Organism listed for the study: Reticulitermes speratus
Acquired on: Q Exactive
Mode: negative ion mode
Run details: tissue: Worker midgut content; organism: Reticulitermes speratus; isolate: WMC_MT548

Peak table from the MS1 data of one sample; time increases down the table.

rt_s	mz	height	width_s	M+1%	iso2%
2179	295.9048	1.4e4	54	-	-
2181	353.8953	1.9e4	58	-	-
2181	375.8770	1.8e4	52	-	-
2181	275.9059	1.7e4	42	-	-
2181	254.9052	1.5e4	63	-	-
2181	437.9884	1.5e4	77	-	-
2181	511.7908	1.3e4	21	-	-
2181	392.9213	1.3e4	41	-	-
2183	546.8392	2.8e4	54	-	-
2183	286.9695	2.3e4	65	-	-
2183	440.8860	1.8e4	90	-	-
2183	475.8112	1.7e4	86	-	-
2183	882.4864	1.5e4	10	-	-
2183	584.8039	1.3e4	29	-	-
2185	428.8376	1.7e4	46	-	-
2185	377.8441	1.7e4	58	-	-
2185	652.5509	1.5e4	21	-	-
2185	396.8893	1.4e4	46	-	-
2185	354.8609	1.3e4	41	-	-
2187	840.6098	3.9e4	14	54	-
2187	356.8298	3.3e4	25	-	-
2187	391.8868	2.0e4	87	-	-
2187	482.8104	1.8e4	29	-	-
2187	517.8313	1.8e4	86	-	-
2187	384.8621	1.5e4	44	-	-
2189	416.8822	3.2e4	50	-	-
2189	504.8010	3.1e4	56	-	-
2189	524.8476	2.1e4	54	-	-
2189	562.8132	2.0e4	39	-	-
2189	898.6997	1.6e4	8	-	-
2189	555.7964	1.5e4	44	-	-
2191	484.8691	2.6e4	50	-	-
2191	440.7908	1.8e4	37	-	-
2191	614.8264	1.6e4	39	-	-
2191	308.9603	1.4e4	44	-	-
2191	338.8871	1.3e4	38	-	-
2193	702.5427	4.3e4	19	53	-
2193	874.5779	3.4e4	14	65	-
2193	456.8615	3.0e4	65	-	-
2193	462.8786	3.0e4	62	-	-
2193	412.8636	2.3e4	85	-	-
2193	516.8169	1.9e4	46	-	-
2193	451.8668	1.7e4	41	-	-
2195	891.5962	2.6e4	13	-	-
2197	448.8297	1.8e4	46	-	-
2197	361.8889	1.8e4	111	-	-
2197	270.9001	1.7e4	63	-	-
2197	533.8057	1.6e4	71	-	-
2197	286.8645	1.5e4	71	-	-
2197	325.8617	1.5e4	46	-	-
2199	630.5217	3.0e4	13	-	-
2199	600.5119	2.0e4	9	63	-
2199	260.9157	1.7e4	90	-	-
2199	407.8606	1.7e4	46	-	-
2199	627.5301	1.7e4	10	-	-
2199	835.5076	1.5e4	9	-	-
2199	523.8482	1.4e4	50	-	-
2199	438.9168	1.4e4	50	-	-
2201	719.5411	2.3e4	9	-	-
2201	357.8535	1.6e4	44	-	-
2201	368.0047	1.4e4	54	-	-
2201	426.9076	1.4e4	86	-	-
2204	818.5297	3.1e4	13	-	-
2204	343.0445	1.7e4	114	-	-
2204	273.8927	1.3e4	67	-	-
2206	890.5578	3.5e4	34	-	-
2206	774.5644	1.7e4	37	-	-
2206	1068.5128	1.6e4	10	-	-
2206	222.9838	1.5e4	90	-	-
2208	1000.5280	3.7e4	23	60	-
2208	876.6317	3.3e4	12	-	-
2208	906.5388	2.9e4	10	48	-
2208	1046.5246	1.9e4	17	-	-
2208	1030.5497	1.9e4	10	-	-
2208	904.5352	1.7e4	8	-	-
2208	248.8994	1.6e4	54	-	-
2208	261.8507	1.4e4	79	-	-
2208	344.9783	1.4e4	44	-	-
2210	1052.5399	2.0e4	17	-	-
2210	268.0068	1.9e4	44	-	-
2210	946.5817	1.8e4	14	78	-
2212	469.7794	4.1e4	17	-	-
2212	348.8589	4.0e4	13	-	-
2212	416.8452	3.5e4	10	-	-
2212	350.8573	3.3e4	14	-	-
2212	519.2366	1.8e4	17	-	-
2212	385.0554	1.5e4	35	-	-
2214	850.5987	2.8e4	19	-	-
2214	784.5011	2.3e4	11	-	-
2214	228.9594	2.1e4	217	-	-
2214	361.9699	2.0e4	59	-	-
2214	800.4752	1.7e4	9	-	-
2214	488.8267	1.7e4	71	-	-
2214	863.5196	1.6e4	11	-	-
2214	434.1637	1.5e4	23	-	-
2214	496.9845	1.4e4	17	-	-
2216	358.9208	2.5e4	86	-	-
2216	320.9522	1.8e4	81	-	-
2216	824.5147	1.7e4	11	-	-
2218	448.8294	2.1e4	21	-	-
